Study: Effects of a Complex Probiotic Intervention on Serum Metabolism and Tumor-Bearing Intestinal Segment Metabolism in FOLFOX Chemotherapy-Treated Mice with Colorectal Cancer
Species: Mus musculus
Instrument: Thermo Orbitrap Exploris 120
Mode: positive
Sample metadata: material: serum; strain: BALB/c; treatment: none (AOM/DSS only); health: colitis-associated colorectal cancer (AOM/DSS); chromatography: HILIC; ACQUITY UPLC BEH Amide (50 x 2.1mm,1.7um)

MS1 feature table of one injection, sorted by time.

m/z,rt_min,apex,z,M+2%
129.066,2.96,3.1e5,-,-
145.134,2.96,3.1e5,-,-
189.160,2.96,2.5e5,-,-
429.058,2.96,2.3e5,-,-
318.059,2.96,2.1e5,-,-
349.073,2.96,1.8e5,-,-
269.111,2.96,1.6e5,-,-
379.064,2.96,1.2e5,-,-
232.118,2.96,1.0e5,-,-
139.061,2.96,9.0e4,-,-
292.127,2.96,8.7e4,-,-
279.093,2.96,8.4e4,-,-
171.113,2.96,7.8e4,-,-
87.055,2.96,7.7e4,-,-
216.134,2.96,7.2e4,-,-
345.135,2.96,6.7e4,-,-
175.144,2.96,6.6e4,-,-
116.082,2.96,6.6e4,-,-
157.975,2.96,6.4e4,-,-
103.087,2.96,6.1e4,-,-
137.107,2.96,5.8e4,-,-
280.163,2.96,5.6e4,-,-
388.255,2.96,5.6e4,-,-
141.139,2.96,5.0e4,-,-
162.113,2.97,7.4e5,-,-
130.098,2.97,6.7e5,-,-
146.081,2.97,2.9e5,-,-
200.023,2.97,2.9e5,-,-
216.054,2.97,2.2e5,-,-
196.023,2.97,2.1e5,-,-
119.084,2.97,1.5e5,-,-
183.085,2.97,1.3e5,-,-
497.320,2.97,1.3e5,-,-
232.154,2.97,1.0e5,-,-
116.986,2.97,1.0e5,-,-
356.147,2.97,1.0e5,-,-
180.979,2.97,9.7e4,-,-
346.072,2.97,8.8e4,-,-
141.005,2.97,8.2e4,-,-
140.118,2.97,8.1e4,-,-
172.097,2.97,8.0e4,-,-
228.196,2.97,7.7e4,-,-
309.138,2.97,6.9e4,-,-
179.118,2.97,6.8e4,-,-
570.458,2.97,6.2e4,-,-
614.484,2.97,5.9e4,-,-
760.584,2.97,5.5e4,-,-
139.123,2.97,5.3e4,-,-
177.007,2.97,5.3e4,-,-
175.985,2.97,5.3e4,-,-
170.129,2.97,5.0e4,-,-
80.050,2.97,4.6e4,-,-
188.128,2.98,1.7e6,-,-
293.063,2.98,1.1e6,-,-
375.099,2.98,8.3e5,1,-
106.086,2.98,7.6e5,-,-
144.102,2.98,7.0e5,-,-
446.136,2.98,4.2e5,1,-
402.098,2.98,3.1e5,-,-
199.059,2.98,2.6e5,-,-
304.061,2.98,1.9e5,-,-
197.140,2.98,1.4e5,-,-
200.068,2.98,1.3e5,-,-
142.086,2.98,1.2e5,-,-
473.136,2.98,1.1e5,-,-
198.124,2.98,1.0e5,-,-
331.061,2.98,9.9e4,-,-
144.138,2.98,9.2e4,-,-
218.043,2.98,8.1e4,-,-
182.032,2.98,7.7e4,-,-
145.109,2.98,7.1e4,-,-
166.051,2.98,7.1e4,-,-
391.284,2.98,5.6e4,-,-
133.079,2.98,5.4e4,-,-
185.092,2.98,4.9e4,-,-
141.066,2.98,4.6e4,-,-
318.191,2.99,1.1e6,-,-
180.102,2.99,2.2e5,-,-
281.090,2.99,1.1e5,-,-
121.105,2.99,1.0e5,-,-
267.110,3.00,1.0e6,-,-
182.081,3.00,4.7e5,-,-
196.952,3.00,2.8e5,-,-
201.934,3.00,1.3e5,-,-
193.998,3.02,2.3e6,1,18
397.114,3.02,1.6e6,1,16
294.929,3.02,1.0e6,1,17
279.110,3.02,8.4e5,-,-
495.092,3.02,6.3e5,-,-
291.975,3.02,5.4e5,-,-
278.952,3.02,4.7e5,-,-
85.028,3.02,4.0e5,-,-
350.896,3.02,2.8e5,-,-
256.982,3.02,2.5e5,-,-
257.993,3.02,2.4e5,-,-
324.082,3.02,2.1e5,-,-
226.105,3.02,2.1e5,-,-
429.887,3.02,1.9e5,-,-
280.949,3.02,1.7e5,-,-
812.604,3.02,1.6e5,-,-
195.881,3.02,1.4e5,-,-
313.900,3.02,1.2e5,-,-
334.865,3.02,8.4e4,-,-
635.414,3.02,8.1e4,-,-
276.908,3.02,7.4e4,-,-
165.930,3.02,6.4e4,-,-
544.175,3.03,1.7e6,-,-
316.920,3.03,1.5e6,1,21
218.943,3.03,1.1e6,-,-
414.897,3.03,8.5e5,-,-
389.952,3.03,8.2e5,-,-
706.696,3.03,6.4e5,-,-
376.929,3.03,4.6e5,1,35
490.884,3.03,4.4e5,-,-
610.852,3.03,4.1e5,-,-
670.720,3.03,3.6e5,-,-
140.936,3.03,3.1e5,-,-
237.892,3.03,2.8e5,-,-
112.896,3.03,2.6e5,-,-
588.861,3.03,2.6e5,-,-
391.950,3.03,2.6e5,-,-
487.931,3.03,2.4e5,-,-
182.058,3.03,2.2e5,-,-
220.941,3.03,2.0e5,-,-
347.941,3.03,1.9e5,-,-
335.868,3.03,1.9e5,-,-
474.906,3.03,1.5e5,-,-
611.693,3.03,1.4e5,-,-
432.792,3.03,1.3e5,-,-
572.884,3.03,1.3e5,-,-
77.927,3.03,1.3e5,-,-
375.804,3.03,1.3e5,-,-
293.858,3.03,1.2e5,-,-
293.973,3.03,1.2e5,-,-
141.913,3.03,1.2e5,-,-
772.658,3.03,1.1e5,-,-
590.858,3.03,1.1e5,-,-
586.785,3.03,1.0e5,-,-
114.893,3.03,1.0e5,-,-
98.926,3.03,9.9e4,-,-
178.951,3.03,9.8e4,-,-
178.863,3.03,9.3e4,-,-
660.684,3.03,8.5e4,-,-
568.783,3.04,2.9e6,1,40
96.928,3.04,2.2e6,-,-
395.098,3.04,1.9e6,-,-
486.838,3.04,1.9e6,-,-
428.796,3.04,1.8e6,-,-
764.738,3.04,1.8e6,-,-
724.803,3.04,1.6e6,-,-
330.819,3.04,1.6e6,-,-
289.959,3.04,1.5e6,-,-
192.907,3.04,1.4e6,-,-
485.914,3.04,1.4e6,-,-
583.891,3.04,1.3e6,-,-
392.906,3.04,1.2e6,1,21
584.815,3.04,1.1e6,-,-
766.723,3.04,1.1e6,-,-
862.715,3.04,1.0e6,-,-
628.801,3.04,1.0e6,1,-
336.890,3.04,9.9e5,-,-
726.805,3.04,9.3e5,-,-
608.719,3.04,9.2e5,-,-
205.998,3.04,9.1e5,-,-
180.872,3.04,8.4e5,-,-
389.935,3.04,8.3e5,-,-
488.836,3.04,8.2e5,-,-
472.785,3.04,8.0e5,-,-
526.773,3.04,8.0e5,-,-
493.075,3.04,7.8e5,-,-
130.086,3.04,7.0e5,-,-
512.874,3.04,6.8e5,-,-
668.737,3.04,6.5e5,1,-
624.750,3.04,6.5e5,-,-
139.915,3.04,6.3e5,-,-
591.052,3.04,6.3e5,-,-
427.872,3.04,6.2e5,-,-
630.783,3.04,6.2e5,-,-
806.653,3.04,6.1e5,-,-
586.813,3.04,6.0e5,-,-
532.847,3.04,6.0e5,-,-
345.926,3.04,6.0e5,-,-
962.678,3.04,5.9e5,-,-
238.913,3.04,5.7e5,-,-
510.741,3.04,5.6e5,-,-
530.825,3.04,5.4e5,1,42
804.672,3.04,5.2e5,-,-
274.852,3.04,5.0e5,-,-
570.761,3.04,4.9e5,1,46
610.721,3.04,4.7e5,-,-
166.951,3.04,4.5e5,-,-
866.691,3.04,4.5e5,-,-
300.121,3.04,4.5e5,-,-
525.849,3.04,4.5e5,-,-
401.952,3.04,4.4e5,-,-
630.808,3.04,4.3e5,-,-
808.639,3.04,4.1e5,-,-
474.784,3.04,3.9e5,-,-
474.803,3.04,3.8e5,-,-
434.867,3.04,3.4e5,-,-
454.833,3.04,3.2e5,-,-
552.810,3.04,3.1e5,-,-
194.905,3.04,3.1e5,-,-
356.856,3.04,3.0e5,-,-
397.097,3.04,3.0e5,-,-
632.762,3.04,3.0e5,-,-
388.861,3.04,3.0e5,-,-
722.728,3.04,2.9e5,-,-
632.789,3.04,2.8e5,-,-
416.895,3.04,2.7e5,-,-
650.787,3.04,2.7e5,-,-
318.878,3.04,2.7e5,-,-
514.872,3.04,2.6e5,-,-
512.741,3.04,2.5e5,-,-
374.809,3.04,2.5e5,-,-
376.826,3.04,2.3e5,-,-
473.782,3.04,2.1e5,-,-
566.708,3.04,2.1e5,-,-
334.873,3.04,2.0e5,-,-
532.805,3.04,2.0e5,-,-
906.614,3.04,1.7e5,-,-
294.879,3.04,1.7e5,-,-
433.846,3.04,1.6e5,-,-
225.970,3.04,1.6e5,-,-
122.924,3.04,1.6e5,-,-
634.766,3.04,1.5e5,-,-
483.838,3.04,1.5e5,-,-
769.698,3.04,1.5e5,-,-
429.086,3.04,1.5e5,-,-
710.658,3.04,1.5e5,-,-
492.882,3.04,1.2e5,-,-
376.807,3.04,1.2e5,-,-
612.811,3.04,1.2e5,-,-
276.850,3.04,1.1e5,-,-
220.902,3.04,1.1e5,-,-
456.831,3.04,1.0e5,-,-
648.654,3.04,9.5e4,-,-
614.812,3.04,9.5e4,-,-
412.765,3.05,1.4e6,-,-
84.911,3.05,1.2e6,-,-
414.763,3.05,6.5e5,-,-
86.909,3.05,4.5e5,-,-
291.958,3.05,3.5e5,-,-
247.949,3.05,2.9e5,-,-
274.910,3.05,2.7e5,-,-
770.681,3.05,2.7e5,-,-
672.699,3.05,2.3e5,-,-
429.870,3.05,2.2e5,-,-
474.765,3.05,2.2e5,-,-
385.861,3.05,2.1e5,-,-
572.739,3.05,2.1e5,-,-
468.731,3.05,1.7e5,-,-
550.676,3.05,1.6e5,-,-
140.047,3.05,1.5e5,-,-
634.742,3.05,1.3e5,-,-
574.720,3.05,1.3e5,-,-
796.526,3.05,1.2e5,-,-
512.720,3.05,1.2e5,-,-
431.770,3.05,1.2e5,-,-
476.763,3.05,1.1e5,-,-
416.761,3.05,1.1e5,-,-
411.877,3.05,1.0e5,-,-
312.902,3.05,9.9e4,-,-
612.678,3.05,9.1e4,-,-
591.387,3.05,8.3e4,-,-
352.894,3.05,8.0e4,-,-
409.183,3.05,7.9e4,-,-
494.768,3.05,7.8e4,-,-
561.377,3.05,7.5e4,-,-
365.157,3.05,7.2e4,-,-
358.854,3.05,7.2e4,-,-
208.014,3.05,7.1e4,-,-
314.787,3.06,2.0e6,-,-
232.842,3.06,7.8e5,-,-
370.754,3.06,7.5e5,-,-
316.785,3.06,7.0e5,-,-
156.042,3.06,5.0e5,-,-
414.744,3.06,2.7e5,-,-
452.700,3.06,2.2e5,-,-
476.744,3.06,1.6e5,-,-
376.788,3.06,1.4e5,-,-
416.742,3.06,1.4e5,-,-
176.009,3.06,1.3e5,-,-
674.676,3.06,1.1e5,-,-
318.783,3.06,8.8e4,-,-
160.901,3.07,8.6e5,-,-
514.699,3.07,2.3e5,-,-
415.739,3.07,1.8e5,-,-
576.699,3.07,1.7e5,-,-
94.933,3.07,1.6e5,-,-
638.698,3.07,1.5e5,-,-
396.791,3.07,1.4e5,-,-
676.654,3.07,1.4e5,-,-
162.900,3.07,1.4e5,-,-
578.698,3.07,1.2e5,-,-
516.698,3.07,1.1e5,-,-
184.133,3.07,1.0e5,-,-
454.698,3.07,1.0e5,-,-
417.737,3.07,9.1e4,-,-
321.131,3.07,8.1e4,-,-
436.726,3.07,6.2e4,-,-
102.091,3.08,1.1e6,-,-
298.814,3.08,3.0e5,-,-
354.780,3.08,1.6e5,-,-
216.868,3.08,1.3e5,-,-
145.108,3.08,1.1e5,-,-
277.105,3.08,9.7e4,-,-
382.272,3.08,8.7e4,-,-
300.811,3.08,8.3e4,-,-
144.138,3.08,5.8e4,-,-
252.919,3.08,5.5e4,-,-
205.121,3.08,5.0e4,-,-
233.079,3.08,4.9e4,-,-
292.854,3.08,4.7e4,-,-
145.050,3.08,4.7e4,-,-
141.066,3.10,1.4e6,1,-
174.113,3.10,8.2e5,-,-
70.065,3.10,7.8e5,-,-
174.124,3.10,7.4e5,1,-
229.155,3.10,2.7e5,-,-
98.071,3.10,2.5e5,-,-
102.037,3.10,1.6e5,-,-
78.956,3.10,1.3e5,-,-
380.256,3.10,1.1e5,-,-
123.055,3.10,9.1e4,-,-
158.129,3.10,7.4e4,-,-
116.065,3.10,6.7e4,-,-
87.067,3.10,5.2e4,-,-
193.962,3.10,5.1e4,-,-
241.155,3.11,2.3e5,-,-
199.999,3.11,8.4e4,-,-
119.118,3.11,8.3e4,-,-
399.765,3.11,5.7e4,-,-
199.001,3.12,1.5e5,-,-
197.140,3.12,1.4e5,-,-
168.077,3.12,8.9e4,-,-
758.570,3.12,5.4e4,-,-
117.102,3.12,5.3e4,-,-
228.160,3.14,1.9e5,-,-
110.071,3.14,1.3e5,-,-
95.060,3.14,8.0e4,-,-
445.185,3.14,8.0e4,-,-
135.121,3.14,7.7e4,-,-
180.102,3.14,7.5e4,-,-
290.269,3.14,6.7e4,-,-
144.113,3.14,6.7e4,-,-
133.032,3.14,6.3e4,-,-
200.997,3.14,6.0e4,-,-
149.071,3.14,4.8e4,-,-
162.113,3.15,2.1e6,-,-
89.071,3.15,2.1e5,-,-
202.119,3.15,1.7e5,-,-
229.037,3.15,1.3e5,-,-
89.035,3.15,1.1e5,-,-
130.159,3.15,1.0e5,-,-
116.986,3.15,8.6e4,-,-
231.170,3.15,8.1e4,-,-
161.092,3.15,6.8e4,-,-
279.093,3.15,6.7e4,-,-
158.154,3.15,6.1e4,-,-
202.180,3.15,6.0e4,-,-
152.022,3.15,5.2e4,-,-
133.061,3.17,2.0e6,-,-
115.050,3.17,1.9e6,-,-
111.055,3.17,1.1e6,1,-
74.096,3.17,8.5e5,1,-
90.055,3.17,7.7e5,-,-
83.060,3.17,7.2e5,1,-
127.098,3.17,6.3e5,1,16
101.071,3.17,4.7e5,1,-
245.150,3.17,4.2e5,-,-
144.982,3.17,3.8e5,-,-
189.160,3.17,3.8e5,-,-
274.274,3.17,3.4e5,1,-
97.076,3.17,3.2e5,-,-
173.071,3.17,2.9e5,1,-
190.098,3.17,2.4e5,1,20
99.092,3.17,2.1e5,-,-
114.055,3.17,1.9e5,-,-
131.118,3.17,1.6e5,-,-
142.086,3.17,1.4e5,-,-
108.056,3.17,1.4e5,-,-
262.165,3.17,1.4e5,-,-
147.113,3.17,1.3e5,-,-
188.128,3.17,1.2e5,-,-
144.066,3.17,1.1e5,-,-
140.118,3.17,1.1e5,-,-
100.076,3.17,1.1e5,-,-
87.055,3.17,1.1e5,-,-
281.090,3.17,9.8e4,-,-
128.082,3.17,8.3e4,-,-
129.066,3.17,8.3e4,-,-
199.181,3.17,8.1e4,-,-
233.915,3.17,6.3e4,-,-
185.092,3.17,6.3e4,-,-
97.040,3.17,5.9e4,-,-
113.071,3.17,5.8e4,-,-
136.062,3.17,5.7e4,-,-
139.123,3.17,5.6e4,-,-
100.112,3.17,5.6e4,-,-
